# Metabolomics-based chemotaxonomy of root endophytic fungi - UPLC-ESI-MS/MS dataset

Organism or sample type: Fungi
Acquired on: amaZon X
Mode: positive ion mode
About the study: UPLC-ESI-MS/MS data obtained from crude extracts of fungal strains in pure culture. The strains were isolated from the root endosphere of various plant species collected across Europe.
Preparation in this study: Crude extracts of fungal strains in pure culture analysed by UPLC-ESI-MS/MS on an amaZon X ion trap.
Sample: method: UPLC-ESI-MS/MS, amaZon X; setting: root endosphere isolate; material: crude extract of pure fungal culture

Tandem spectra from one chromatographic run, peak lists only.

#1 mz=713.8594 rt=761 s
(283.0751 34)
(317.0347 100)
(318.0897 21)
(419.0027 73)
(431.1570 15)
(435.0320 11)
(457.2481 14)
(467.0928 23)
(468.0540 15)
(669.3950 15)
(694.3849 23)
(695.4257 19)
(696.6000 19)
(697.3567 19)

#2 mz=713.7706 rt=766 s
(246.9787 16)
(316.8848 21)
(417.0216 54)
(419.0284 44)
(433.0581 100)
(434.0326 17)
(434.9323 81)
(456.0691 15)
(641.2093 19)
(669.3492 17)
(671.4772 19)
(694.6313 15)
(695.5242 26)
(697.4756 32)

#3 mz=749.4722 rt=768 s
(341.1523 100)
(417.0014 32)
(435.0959 50)
(447.1369 42)
(463.2254 34)
(481.1330 40)
(493.2339 30)
(568.1545 36)
(701.4276 80)
(729.3516 38)
(730.4836 34)
(731.5139 87)
(732.4665 35)
(747.5117 39)

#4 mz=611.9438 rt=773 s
(298.9897 8)
(315.0239 38)
(316.0162 10)
(316.9855 19)
(333.0338 100)
(334.0726 16)
(335.0345 58)
(336.0494 12)
(337.0317 3)
(593.2114 9)
(593.3481 3)
(594.5255 3)
(595.0413 3)
(595.3228 19)

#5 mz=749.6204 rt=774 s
(407.1187 27)
(435.1440 47)
(447.0825 46)
(466.0765 25)
(473.1659 79)
(631.1993 30)
(649.3333 28)
(689.3008 28)
(701.6381 36)
(705.3806 32)
(709.2500 81)
(731.5739 100)
(732.4301 37)
(732.7662 43)

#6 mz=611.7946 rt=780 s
(301.0153 4)
(315.0220 56)
(316.0364 6)
(317.0265 4)
(333.0471 100)
(334.0521 18)
(335.0357 6)
(595.3546 5)

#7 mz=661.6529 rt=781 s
(370.0531 29)
(381.1889 37)
(393.1469 38)
(394.9637 23)
(408.1346 26)
(489.0844 24)
(495.0689 89)
(508.2409 25)
(551.2158 100)
(597.4285 42)
(598.3369 26)
(601.2720 22)
(641.9293 24)
(643.3317 48)

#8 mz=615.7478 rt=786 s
(301.0308 63)
(302.0768 7)
(317.0696 2)
(319.0472 16)
(320.1238 5)
(335.0459 5)
(337.0672 100)
(338.0491 21)

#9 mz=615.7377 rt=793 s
(247.8344 4)
(277.1226 4)
(301.0317 51)
(302.0651 8)
(316.9868 4)
(317.9965 5)
(319.0382 27)
(334.0751 4)
(335.1279 9)
(336.1011 4)
(337.0423 100)
(338.0671 26)
(597.2229 7)
(599.4110 11)

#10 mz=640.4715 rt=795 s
(255.1175 10)
(283.1453 100)
(284.1752 26)
(311.1661 13)
(374.1605 11)
(438.4280 10)
(451.1789 13)
(488.1367 15)
(491.1436 9)
(593.5532 12)
(621.4313 16)
(622.4919 17)
(623.4028 16)
(638.5080 30)

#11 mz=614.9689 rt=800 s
(301.0482 6)
(302.1162 3)
(315.1013 15)
(317.0702 34)
(318.0417 7)
(319.0899 8)
(330.9323 5)
(333.0378 51)
(334.0155 10)
(335.0527 100)
(336.0577 20)
(337.0391 9)
(596.4233 3)
(597.3287 5)

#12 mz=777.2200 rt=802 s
(247.0222 45)
(419.1107 43)
(462.9644 48)
(463.1717 57)
(519.1482 100)
(524.3704 46)
(526.2515 84)
(546.4910 51)
(707.5836 74)
(717.4291 58)
(730.2892 48)
(731.4241 48)
(757.6032 79)
(759.4857 84)

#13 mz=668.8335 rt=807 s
(283.1057 68)
(284.1874 11)
(311.1576 100)
(312.1527 23)

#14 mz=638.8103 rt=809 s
(283.1328 80)
(284.1192 12)
(311.1474 100)
(312.1683 20)
(313.1127 2)
(328.1463 5)
(341.1171 4)
(342.2082 2)
(356.1363 3)
(619.3512 3)
(621.4542 3)

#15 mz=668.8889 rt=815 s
(283.1849 22)
(284.1474 21)
(309.1779 18)
(311.1451 100)
(319.1129 24)
(374.9905 21)
(391.0724 19)
(408.1382 20)
(478.2719 16)
(589.4944 18)
(622.1244 36)
(625.4279 16)
(633.3274 21)
(651.5580 33)

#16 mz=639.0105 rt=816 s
(264.8657 15)
(283.1186 84)
(294.9630 38)
(311.0762 100)
(311.2725 21)
(312.2561 26)
(340.9818 40)
(359.0167 34)
(383.0219 16)
(386.2388 36)
(408.9287 16)
(427.0269 30)
(619.6919 23)
(620.3033 20)

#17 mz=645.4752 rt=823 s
(259.0205 19)
(306.0840 27)
(387.0529 19)
(391.0734 30)
(394.0406 86)
(395.0124 44)
(443.0352 27)
(493.3040 20)
(598.2930 32)
(599.3669 59)
(600.4257 32)
(626.3077 51)
(627.3477 27)
(643.4137 100)

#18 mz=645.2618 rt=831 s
(308.0392 6)
(308.8959 9)
(348.1087 7)
(359.9958 6)
(376.9455 6)
(394.0095 100)
(395.0115 23)
(492.2695 9)
(597.4537 6)
(598.4288 11)
(617.3974 6)
(625.3212 11)
(626.3207 12)
(643.4052 12)

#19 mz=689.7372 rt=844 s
(318.1064 57)
(405.0151 51)
(406.8653 48)
(409.0408 83)
(489.2151 87)
(509.1475 55)
(519.4598 56)
(607.2584 94)
(620.4634 45)
(633.5532 48)
(643.3751 76)
(653.3785 43)
(671.5218 57)
(673.2615 100)

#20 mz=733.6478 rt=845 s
(307.0535 47)
(462.8036 45)
(468.0843 45)
(477.0765 100)
(519.3657 46)
(533.1264 61)
(554.4219 61)
(602.5217 70)
(616.3698 44)
(661.4919 46)
(673.3535 65)
(691.7799 41)
(715.4077 70)
(716.4905 71)

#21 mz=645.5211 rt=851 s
(259.0222 25)
(301.0681 26)
(308.1151 49)
(335.0508 66)
(343.1510 25)
(376.0524 50)
(392.0761 49)
(394.0529 66)
(600.5112 36)
(626.3609 27)
(627.3015 32)
(627.4733 29)
(628.4672 100)
(629.3080 44)

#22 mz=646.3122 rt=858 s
(280.0531 27)
(328.1698 28)
(333.0380 33)
(346.9499 57)
(390.9969 87)
(392.0379 34)
(392.9819 28)
(394.0343 31)
(473.2429 26)
(475.2006 52)
(489.1057 60)
(600.4690 44)
(627.3594 33)
(628.4832 100)

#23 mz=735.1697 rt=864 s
(385.1151 32)
(386.1028 8)
(501.2007 87)
(502.1699 35)
(518.1548 5)
(519.1460 59)
(520.2225 29)
(533.1742 8)
(652.3314 5)
(653.3126 100)
(654.3051 59)
(655.3087 9)
(731.4920 11)
(733.5068 9)

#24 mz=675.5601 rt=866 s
(350.0322 17)
(362.9673 9)
(387.8969 11)
(388.9245 76)
(389.9038 9)
(390.9598 11)
(418.9338 40)
(427.0853 10)
(516.1335 12)
(541.2004 100)
(542.2192 18)
(630.3973 10)
(657.3362 55)
(673.5051 20)

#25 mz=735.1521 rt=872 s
(227.0219 22)
(232.8968 23)
(387.8690 44)
(477.1767 97)
(482.1154 24)
(501.2332 44)
(501.9767 32)
(520.1645 39)
(653.4317 32)
(653.8929 31)
(654.3144 76)
(655.2695 74)
(662.9371 25)
(733.4532 100)

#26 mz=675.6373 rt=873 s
(282.1156 54)
(381.1781 53)
(419.1145 56)
(421.0942 65)
(430.0221 76)
(450.1153 44)
(517.2719 39)
(592.5535 42)
(593.1780 71)
(593.5831 100)
(594.1577 50)
(657.2430 47)
(657.4713 57)
(658.5864 40)

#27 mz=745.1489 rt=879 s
(305.0532 3)
(489.1786 4)
(607.2277 31)
(607.9482 3)
(608.2411 10)
(608.4476 4)
(663.3877 100)
(664.0178 11)
(664.4088 71)
(665.2488 9)
(665.4459 7)
(666.4855 6)
(675.3577 15)
(676.3027 7)

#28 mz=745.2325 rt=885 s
(607.2677 12)
(607.4053 2)
(608.4399 3)
(637.3974 2)
(663.3870 100)
(664.4058 70)
(665.3094 8)
(679.6468 3)
(741.4908 2)

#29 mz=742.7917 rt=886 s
(607.3401 12)
(608.3256 4)
(663.3879 100)
(664.3792 20)

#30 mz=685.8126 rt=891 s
(334.9908 24)
(428.9845 54)
(430.9382 35)
(434.9283 30)
(445.9276 22)
(447.3973 24)
(515.1326 63)
(598.1407 44)
(601.7404 15)
(603.1812 21)
(640.2401 19)
(666.4107 36)
(666.6943 100)
(667.4338 24)

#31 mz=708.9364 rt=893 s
(551.1972 2)
(607.2751 29)
(608.2903 16)
(609.3906 3)
(639.4503 2)
(663.3718 100)
(663.9027 3)
(664.3540 39)
(665.3624 11)
(707.4258 3)

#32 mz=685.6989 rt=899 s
(391.0845 40)
(405.2011 45)
(411.0533 46)
(429.1168 77)
(444.0843 47)
(515.3005 50)
(528.1469 64)
(585.4280 70)
(599.4910 34)
(641.3945 100)
(648.4295 67)
(666.5530 29)
(667.8070 54)
(668.3983 36)

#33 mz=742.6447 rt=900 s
(607.2180 12)
(608.3039 6)
(663.3602 100)
(664.3721 37)
(740.3921 2)

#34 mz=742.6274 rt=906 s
(335.8370 4)
(379.2406 4)
(447.2091 3)
(457.9602 3)
(607.4229 13)
(608.1057 7)
(626.5848 4)
(659.4343 3)
(663.4130 100)
(664.3562 44)
(665.3340 5)
(669.3653 3)
(695.5291 3)
(740.6707 4)

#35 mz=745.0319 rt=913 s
(463.1778 8)
(465.1341 11)
(466.2260 9)
(487.0841 8)
(487.2791 6)
(591.2406 7)
(661.4280 6)
(662.1946 6)
(663.4113 31)
(664.2919 100)
(665.3834 23)
(666.4169 8)
(667.2386 7)
(727.2678 8)

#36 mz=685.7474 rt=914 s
(277.0220 55)
(308.8665 44)
(311.1156 33)
(359.0225 58)
(401.8974 59)
(404.8970 74)
(459.3341 35)
(557.3960 57)
(597.7021 100)
(599.3340 35)
(639.3654 33)
(640.2168 55)
(666.6111 96)
(667.4611 40)

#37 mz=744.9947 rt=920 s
(428.9906 14)
(451.1248 16)
(463.0842 13)
(465.1269 16)
(607.3564 14)
(608.2816 15)
(609.2070 30)
(661.2099 21)
(663.4462 14)
(664.3724 100)
(664.6946 29)
(665.4882 42)
(707.4965 22)
(727.4636 20)

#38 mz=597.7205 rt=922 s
(311.1710 17)
(317.0153 100)
(318.0760 14)
(341.1154 5)
(342.1156 5)
(344.0855 13)
(391.9283 8)
(424.9592 6)
(436.2086 13)
(439.1165 6)
(475.2396 10)
(531.3031 7)
(551.4960 12)
(569.3044 9)

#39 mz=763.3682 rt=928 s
(397.9592 12)
(478.1476 11)
(506.1792 11)
(529.1965 10)
(530.2207 50)
(532.2094 11)
(547.2142 21)
(548.0242 22)
(548.3018 36)
(681.1824 12)
(681.8419 18)
(682.3609 100)
(683.0836 11)
(761.4315 13)

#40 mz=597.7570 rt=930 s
(311.1607 19)
(312.1472 19)
(317.1956 17)
(319.0513 100)
(329.1465 27)
(358.2406 15)
(371.3368 16)
(441.3038 17)
(456.2407 15)
(515.5564 17)
(515.8997 28)
(578.4974 15)
(579.2581 18)
(581.5239 21)

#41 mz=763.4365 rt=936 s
(338.9593 50)
(410.0845 53)
(411.1202 60)
(452.0219 69)
(467.2719 93)
(481.3037 75)
(481.9591 69)
(529.1155 100)
(575.3239 81)
(609.3030 88)
(678.3654 86)
(683.3652 48)
(727.4282 80)
(745.6161 56)

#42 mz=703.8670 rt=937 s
(447.2119 50)
(463.0225 30)
(480.4283 30)
(483.2097 32)
(569.2988 61)
(620.5530 74)
(621.3755 59)
(622.5063 30)
(623.2085 97)
(646.4596 29)
(677.5533 46)
(684.4203 51)
(686.4746 100)
(687.4683 46)

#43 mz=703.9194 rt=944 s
(242.9808 5)
(262.9350 15)
(264.0331 7)
(339.0217 5)
(418.9438 76)
(455.2406 5)
(569.2483 100)
(569.5479 5)
(570.2313 17)
(571.1811 4)
(621.3133 20)
(622.3055 6)
(623.5839 12)
(686.2106 6)

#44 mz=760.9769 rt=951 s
(561.2250 7)
(663.2782 5)
(664.2767 3)
(681.3828 100)
(681.9312 5)
(682.3093 41)
(683.3419 12)

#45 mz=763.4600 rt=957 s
(287.1780 15)
(368.9605 23)
(466.2093 14)
(479.0219 21)
(482.2097 32)
(536.0554 15)
(647.1155 18)
(680.3438 42)
(681.3155 23)
(682.2776 100)
(682.3803 26)
(683.1777 21)
(690.0223 21)
(761.6736 17)

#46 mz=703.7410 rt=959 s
(325.1153 26)
(377.2408 41)
(419.0438 100)
(422.0219 24)
(450.2717 28)
(507.0028 24)
(520.0844 46)
(524.2094 30)
(561.2176 58)
(569.2677 95)
(618.8973 28)
(620.3778 56)
(674.5545 25)
(686.6780 40)

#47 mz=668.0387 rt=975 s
(226.8972 4)
(258.9280 3)
(389.2093 3)
(404.1784 5)
(474.0240 4)
(512.9598 3)
(530.2410 4)
(586.4261 55)
(587.3627 100)
(588.3423 27)
(588.5231 17)
(588.8514 5)
(623.1782 3)
(666.3660 3)

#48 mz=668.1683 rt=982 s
(374.2093 35)
(376.9281 19)
(379.8963 16)
(413.1783 23)
(586.3002 44)
(587.1774 15)
(587.4316 100)
(588.2929 36)
(589.2714 29)
(605.1465 30)
(622.2718 20)
(631.2714 26)
(649.5262 16)
(666.3983 13)

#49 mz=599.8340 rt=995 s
(220.9909 8)
(242.0219 7)
(311.0828 3)
(316.9694 100)
(317.2650 6)
(317.9365 18)
(371.0877 10)
(520.0199 2)
(527.2091 8)
(539.3651 6)
(583.3338 2)
